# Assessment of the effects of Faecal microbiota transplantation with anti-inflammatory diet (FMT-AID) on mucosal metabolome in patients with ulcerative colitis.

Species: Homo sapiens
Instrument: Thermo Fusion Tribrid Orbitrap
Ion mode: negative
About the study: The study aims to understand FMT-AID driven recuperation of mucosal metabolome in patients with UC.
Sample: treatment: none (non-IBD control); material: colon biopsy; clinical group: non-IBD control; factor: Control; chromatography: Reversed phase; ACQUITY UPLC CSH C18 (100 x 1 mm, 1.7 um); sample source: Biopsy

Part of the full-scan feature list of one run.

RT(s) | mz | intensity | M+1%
328 | 481.140 | 2.4e4 | -
328 | 275.115 | 2.4e4 | -
328 | 135.902 | 8.1e3 | -
328 | 439.889 | 7.1e3 | -
328 | 137.991 | 5.5e3 | -
329 | 146.923 | 3.4e4 | -
329 | 353.896 | 3.0e4 | -
329 | 153.056 | 6.4e3 | -
331 | 732.289 | 6.5e4 | -
331 | 91.013 | 4.5e4 | -
331 | 227.140 | 3.9e4 | -
331 | 227.104 | 2.5e4 | -
331 | 230.965 | 2.2e4 | -
331 | 257.984 | 1.8e4 | -
331 | 662.158 | 1.5e4 | -
331 | 302.136 | 1.2e4 | -
331 | 508.118 | 8.2e3 | -
331 | 112.004 | 8.2e3 | -
333 | 400.198 | 6.9e4 | -
333 | 219.051 | 4.2e4 | -
333 | 127.040 | 2.6e4 | -
333 | 295.140 | 2.5e4 | -
333 | 192.067 | 2.4e4 | -
333 | 249.038 | 1.8e4 | -
333 | 236.093 | 1.4e4 | -
333 | 175.064 | 1.4e4 | -
333 | 88.004 | 1.4e4 | -
333 | 219.087 | 1.2e4 | -
333 | 201.113 | 8.2e3 | -
333 | 330.167 | 7.3e3 | -
333 | 176.035 | 7.0e3 | -
333 | 225.113 | 6.2e3 | -
335 | 208.062 | 1.9e4 | -
335 | 99.045 | 1.1e4 | -
335 | 194.990 | 6.6e3 | -
335 | 161.894 | 5.6e3 | -
336 | 342.088 | 3.5e4 | -
336 | 144.103 | 2.1e4 | -
336 | 101.061 | 2.0e4 | -
336 | 188.093 | 1.7e4 | -
336 | 263.114 | 1.5e4 | -
336 | 358.149 | 1.4e4 | -
336 | 337.044 | 9.5e3 | -
336 | 161.082 | 8.1e3 | -
336 | 147.066 | 7.2e3 | -
338 | 186.929 | 2.5e4 | -
338 | 258.042 | 1.9e4 | -
338 | 290.161 | 1.2e4 | -
338 | 249.964 | 7.4e3 | -
338 | 322.905 | 5.3e3 | -
340 | 91.013 | 4.5e4 | -
340 | 90.993 | 3.2e4 | -
340 | 192.030 | 9.1e3 | -
340 | 356.831 | 8.7e3 | -
340 | 324.882 | 6.3e3 | -
340 | 299.924 | 5.8e3 | -
340 | 450.080 | 5.7e3 | -
340 | 68.996 | 4.8e3 | -
342 | 130.059 | 1.0e4 | -
342 | 174.960 | 9.7e3 | -
342 | 384.875 | 6.6e3 | -
343 | 90.994 | 4.4e4 | -
343 | 229.156 | 1.4e4 | -
343 | 222.950 | 9.8e3 | -
343 | 220.062 | 8.4e3 | -
343 | 116.914 | 8.3e3 | -
343 | 283.913 | 8.1e3 | -
343 | 174.930 | 7.2e3 | -
343 | 165.040 | 6.8e3 | -
343 | 98.964 | 5.5e3 | -
345 | 322.003 | 5.4e4 | -
345 | 460.108 | 1.6e4 | -
345 | 249.034 | 1.5e4 | -
345 | 147.032 | 1.5e4 | -
345 | 322.141 | 1.5e4 | -
345 | 716.294 | 1.4e4 | -
345 | 112.988 | 1.2e4 | -
345 | 224.057 | 5.7e3 | -
347 | 582.191 | 5.0e4 | -
347 | 258.039 | 3.1e4 | -
347 | 226.028 | 1.8e4 | -
347 | 146.025 | 9.6e3 | -
347 | 307.987 | 9.2e3 | -
347 | 228.025 | 6.7e3 | -
347 | 297.901 | 6.1e3 | -
347 | 201.077 | 5.8e3 | -
349 | 160.040 | 3.7e4 | -
349 | 204.030 | 2.9e4 | -
349 | 206.046 | 1.4e4 | -
349 | 162.934 | 1.1e4 | -
349 | 156.895 | 8.6e3 | -
349 | 190.056 | 7.8e3 | -
349 | 131.947 | 6.6e3 | -
349 | 205.087 | 5.2e3 | -
349 | 84.990 | 4.7e3 | -
351 | 375.878 | 2.0e4 | -
351 | 357.089 | 1.6e4 | -
351 | 114.990 | 1.5e4 | -
351 | 155.035 | 1.1e4 | -
351 | 112.972 | 9.5e3 | -
351 | 337.888 | 7.8e3 | -
351 | 314.874 | 6.7e3 | -
352 | 350.136 | 1.8e4 | -
352 | 196.985 | 1.4e4 | -
352 | 91.235 | 8.0e3 | -
352 | 90.773 | 7.5e3 | -
352 | 457.117 | 6.1e3 | -
352 | 158.893 | 5.8e3 | -
352 | 369.000 | 5.7e3 | -
352 | 309.857 | 5.4e3 | -
352 | 248.919 | 5.2e3 | -
354 | 684.304 | 7.0e4 | 30
354 | 410.157 | 2.5e4 | -
354 | 324.529 | 9.9e3 | -
354 | 354.957 | 7.4e3 | -
354 | 132.012 | 7.1e3 | -
354 | 245.103 | 5.7e3 | -
356 | 91.013 | 4.2e4 | -
356 | 93.034 | 1.4e4 | -
356 | 333.896 | 6.8e3 | -
358 | 182.046 | 5.3e4 | -
358 | 218.982 | 2.2e4 | -
358 | 250.033 | 2.0e4 | -
358 | 289.886 | 1.7e4 | -
358 | 173.539 | 1.2e4 | -
358 | 174.960 | 1.2e4 | -
358 | 100.926 | 8.1e3 | -
358 | 446.072 | 8.1e3 | -
358 | 179.071 | 6.0e3 | -
358 | 102.949 | 5.6e3 | -
359 | 259.130 | 5.3e4 | -
359 | 286.970 | 1.3e4 | -
359 | 146.983 | 5.9e3 | -
361 | 89.015 | 1.0e4 | -
361 | 112.972 | 7.7e3 | -
361 | 76.012 | 5.4e3 | -
361 | 311.834 | 5.2e3 | -
361 | 252.916 | 5.1e3 | -
363 | 215.083 | 4.9e4 | -
363 | 178.978 | 4.8e4 | -
363 | 91.013 | 4.5e4 | -
363 | 276.088 | 2.8e4 | -
363 | 140.035 | 1.5e4 | -
363 | 283.070 | 1.1e4 | -
363 | 167.035 | 6.4e3 | -
363 | 139.015 | 6.3e3 | -
363 | 184.993 | 5.9e3 | -
363 | 136.863 | 5.6e3 | -
365 | 112.999 | 2.7e4 | -
365 | 495.119 | 2.3e4 | -
365 | 426.561 | 1.0e4 | -
365 | 159.030 | 9.9e3 | -
365 | 385.868 | 8.4e3 | -
365 | 130.929 | 6.9e3 | -
365 | 227.129 | 6.6e3 | -
365 | 181.977 | 5.4e3 | -
365 | 200.986 | 5.3e3 | -
365 | 329.839 | 5.2e3 | -
367 | 141.019 | 1.3e4 | -
367 | 163.897 | 8.7e3 | -
367 | 299.924 | 6.7e3 | -
367 | 174.887 | 6.7e3 | -
367 | 196.062 | 5.8e3 | -
368 | 220.065 | 5.4e4 | -
368 | 137.036 | 7.9e3 | -
368 | 189.077 | 7.4e3 | -
368 | 127.004 | 6.1e3 | -
368 | 167.071 | 5.2e3 | -
368 | 234.041 | 5.1e3 | -
370 | 277.123 | 1.5e4 | -
370 | 150.982 | 7.6e3 | -
370 | 153.056 | 7.5e3 | -
370 | 265.851 | 6.5e3 | -
370 | 346.056 | 5.6e3 | -
372 | 146.923 | 3.9e4 | -
372 | 369.861 | 1.2e4 | -
372 | 139.040 | 9.5e3 | -
372 | 180.067 | 9.2e3 | -
372 | 433.872 | 7.1e3 | -
372 | 111.045 | 6.6e3 | -
372 | 570.847 | 6.2e3 | -
372 | 119.907 | 5.8e3 | -
372 | 131.947 | 5.8e3 | -
374 | 178.051 | 3.1e4 | -
374 | 132.868 | 2.3e4 | -
374 | 411.127 | 2.2e4 | -
374 | 134.866 | 8.5e3 | -
374 | 279.857 | 6.8e3 | -
374 | 190.946 | 6.3e3 | -
374 | 98.964 | 5.7e3 | -
375 | 378.169 | 1.4e4 | -
375 | 206.046 | 1.3e4 | -
375 | 443.866 | 1.2e4 | -
375 | 134.865 | 1.1e4 | -
375 | 211.061 | 1.1e4 | -
375 | 265.951 | 6.6e3 | -
375 | 203.087 | 6.5e3 | -
375 | 152.996 | 6.0e3 | -
375 | 424.818 | 5.8e3 | -
377 | 91.005 | 5.1e4 | -
377 | 233.103 | 2.2e4 | -
377 | 196.985 | 1.4e4 | -
377 | 89.034 | 1.3e4 | -
377 | 112.988 | 1.1e4 | -
377 | 342.060 | 9.6e3 | -
377 | 135.902 | 7.1e3 | -
377 | 174.982 | 6.5e3 | -
377 | 297.901 | 6.5e3 | -
377 | 309.857 | 6.1e3 | -
377 | 162.020 | 6.0e3 | -
377 | 183.103 | 4.7e3 | -
379 | 252.088 | 5.1e4 | -
379 | 146.923 | 3.4e4 | -
379 | 293.115 | 2.4e4 | -
379 | 105.019 | 7.6e3 | -
379 | 116.914 | 7.4e3 | -
379 | 174.930 | 7.3e3 | -
379 | 146.025 | 5.7e3 | -
381 | 203.093 | 1.1e4 | -
381 | 450.080 | 6.9e3 | -
381 | 175.061 | 6.9e3 | -
381 | 102.028 | 5.6e3 | -
381 | 298.944 | 4.6e3 | -
383 | 91.013 | 4.1e4 | -
383 | 414.214 | 1.2e4 | -
383 | 89.026 | 1.0e4 | -
383 | 201.906 | 7.6e3 | -
383 | 215.869 | 5.7e3 | -
383 | 166.059 | 5.4e3 | -
384 | 325.901 | 9.2e3 | -
384 | 170.944 | 6.1e3 | -
384 | 384.875 | 6.0e3 | -
384 | 424.094 | 5.6e3 | -
384 | 240.081 | 4.9e3 | -
386 | 164.927 | 5.8e4 | -
386 | 146.961 | 5.5e4 | -
386 | 90.994 | 4.4e4 | -
386 | 196.985 | 1.6e4 | -
386 | 268.869 | 1.1e4 | -
386 | 112.972 | 9.6e3 | -
386 | 356.831 | 6.3e3 | -
386 | 91.099 | 6.3e3 | -
386 | 100.926 | 6.1e3 | -
386 | 115.021 | 5.2e3 | -
388 | 316.888 | 9.7e3 | -
388 | 176.035 | 7.7e3 | -
388 | 208.934 | 7.2e3 | -
388 | 446.072 | 6.2e3 | -
388 | 102.949 | 6.1e3 | -
388 | 162.049 | 5.6e3 | -
390 | 191.946 | 3.6e4 | -
390 | 205.933 | 5.6e3 | -
391 | 206.973 | 3.1e4 | -
391 | 150.983 | 8.5e3 | -
391 | 351.905 | 7.8e3 | -
391 | 232.932 | 5.0e3 | -
393 | 305.018 | 5.6e3 | -
395 | 421.013 | 1.8e4 | -
395 | 222.950 | 1.3e4 | -
395 | 265.851 | 7.6e3 | -
395 | 243.172 | 7.5e3 | -
395 | 109.029 | 5.4e3 | -
395 | 261.125 | 5.4e3 | -
397 | 606.075 | 4.4e4 | -
397 | 327.072 | 4.1e4 | 17
397 | 231.871 | 7.3e3 | -
397 | 234.041 | 6.5e3 | -
397 | 244.948 | 6.5e3 | -
397 | 114.056 | 6.3e3 | -
397 | 139.015 | 5.6e3 | -
397 | 279.857 | 5.0e3 | -
398 | 336.891 | 9.9e3 | -
398 | 526.849 | 6.5e3 | -
400 | 402.134 | 2.6e4 | -
400 | 389.041 | 1.9e4 | -
400 | 219.952 | 1.9e4 | -
400 | 650.791 | 8.8e3 | -
400 | 208.934 | 7.1e3 | -
400 | 280.083 | 6.6e3 | -
400 | 316.532 | 5.9e3 | -
400 | 131.951 | 5.8e3 | -
402 | 229.874 | 1.9e4 | -
402 | 196.985 | 1.6e4 | -
402 | 327.921 | 7.4e3 | -
402 | 185.911 | 7.1e3 | -
402 | 322.905 | 7.1e3 | -
402 | 141.030 | 5.1e3 | -
404 | 188.093 | 9.4e4 | -
404 | 91.002 | 2.7e4 | -
404 | 325.862 | 1.9e4 | -
404 | 607.078 | 1.0e4 | -
404 | 91.010 | 9.7e3 | -
404 | 156.895 | 8.2e3 | -
404 | 167.035 | 5.7e3 | -
404 | 257.919 | 4.6e3 | -
406 | 149.024 | 4.9e4 | -
406 | 119.947 | 3.2e4 | -
406 | 233.103 | 2.2e4 | -
406 | 192.067 | 9.6e3 | -
406 | 342.167 | 7.5e3 | -
406 | 208.935 | 6.9e3 | -
406 | 395.909 | 5.0e3 | -
407 | 91.001 | 4.4e4 | -
407 | 90.994 | 3.9e4 | -
407 | 243.947 | 1.7e4 | -
407 | 98.025 | 1.2e4 | -
407 | 118.041 | 9.9e3 | -
407 | 438.567 | 9.5e3 | -
407 | 225.113 | 6.7e3 | -
407 | 324.882 | 6.7e3 | -
407 | 136.863 | 5.9e3 | -
409 | 304.914 | 6.7e4 | -
409 | 170.046 | 1.5e4 | -
409 | 784.150 | 8.1e3 | -
409 | 351.905 | 7.0e3 | -
409 | 116.914 | 6.6e3 | -
409 | 150.981 | 6.3e3 | -
409 | 174.931 | 6.2e3 | -
411 | 259.130 | 4.3e4 | -
411 | 172.061 | 8.2e3 | -
411 | 209.046 | 6.8e3 | -
411 | 155.046 | 4.8e3 | -
413 | 215.093 | 1.2e4 | -
413 | 272.967 | 9.5e3 | -
413 | 102.028 | 5.9e3 | -
413 | 146.983 | 5.7e3 | -
414 | 194.046 | 1.4e4 | -
414 | 324.058 | 1.3e4 | -
414 | 238.913 | 1.2e4 | -
414 | 502.118 | 1.2e4 | -
414 | 143.934 | 7.7e3 | -
416 | 488.171 | 1.8e4 | -
416 | 196.985 | 1.4e4 | -
416 | 173.539 | 1.1e4 | -
416 | 203.093 | 1.1e4 | -
416 | 181.977 | 6.8e3 | -
416 | 170.944 | 6.6e3 | -
416 | 354.957 | 6.6e3 | -
416 | 122.975 | 6.5e3 | -
416 | 176.035 | 5.1e3 | -
418 | 146.923 | 4.2e4 | -
418 | 90.994 | 3.9e4 | -
418 | 256.955 | 2.6e4 | -
418 | 154.014 | 2.3e4 | -
418 | 385.874 | 1.5e4 | -
418 | 136.040 | 9.9e3 | -
418 | 112.972 | 8.6e3 | -
418 | 302.899 | 6.6e3 | -
418 | 204.967 | 5.1e3 | -
420 | 338.136 | 6.6e3 | -
420 | 153.056 | 6.2e3 | -
420 | 420.251 | 5.8e3 | -
420 | 344.183 | 5.5e3 | -
420 | 195.989 | 5.3e3 | -
420 | 198.041 | 5.1e3 | -
422 | 166.924 | 2.0e4 | -
422 | 124.040 | 1.9e4 | -
422 | 394.162 | 1.9e4 | -
422 | 356.147 | 1.6e4 | -
422 | 383.193 | 9.9e3 | -
422 | 127.004 | 7.4e3 | -
422 | 325.537 | 6.5e3 | -
423 | 319.167 | 2.3e4 | -
423 | 363.120 | 2.3e4 | -
423 | 162.934 | 8.8e3 | -
423 | 90.773 | 8.5e3 | -
423 | 265.851 | 6.2e3 | -
423 | 185.118 | 4.1e3 | -
425 | 241.120 | 5.0e4 | -
425 | 91.006 | 3.6e4 | -
425 | 406.136 | 1.5e4 | -
425 | 114.056 | 6.6e3 | -
425 | 90.908 | 6.2e3 | -
425 | 196.062 | 5.9e3 | -
425 | 180.912 | 5.2e3 | -
427 | 175.959 | 4.4e4 | -
427 | 233.007 | 1.8e4 | -
427 | 174.951 | 1.6e4 | -
427 | 289.934 | 1.4e4 | -
427 | 286.908 | 7.4e3 | -
427 | 132.012 | 7.1e3 | -
427 | 184.950 | 6.9e3 | -
427 | 232.935 | 6.3e3 | -
429 | 89.015 | 9.2e3 | -
429 | 130.983 | 8.3e3 | -
429 | 137.036 | 7.9e3 | -
429 | 160.939 | 7.5e3 | -
429 | 248.078 | 7.3e3 | -
429 | 102.949 | 7.0e3 | -
430 | 158.082 | 6.1e4 | -
430 | 91.013 | 4.6e4 | -
430 | 421.137 | 1.3e4 | -
430 | 211.918 | 1.2e4 | -
430 | 89.034 | 1.2e4 | -
430 | 174.982 | 7.4e3 | -
430 | 544.278 | 6.8e3 | -
430 | 244.948 | 6.3e3 | -
430 | 162.077 | 6.3e3 | -
432 | 90.994 | 2.3e4 | -
432 | 193.014 | 1.7e4 | -
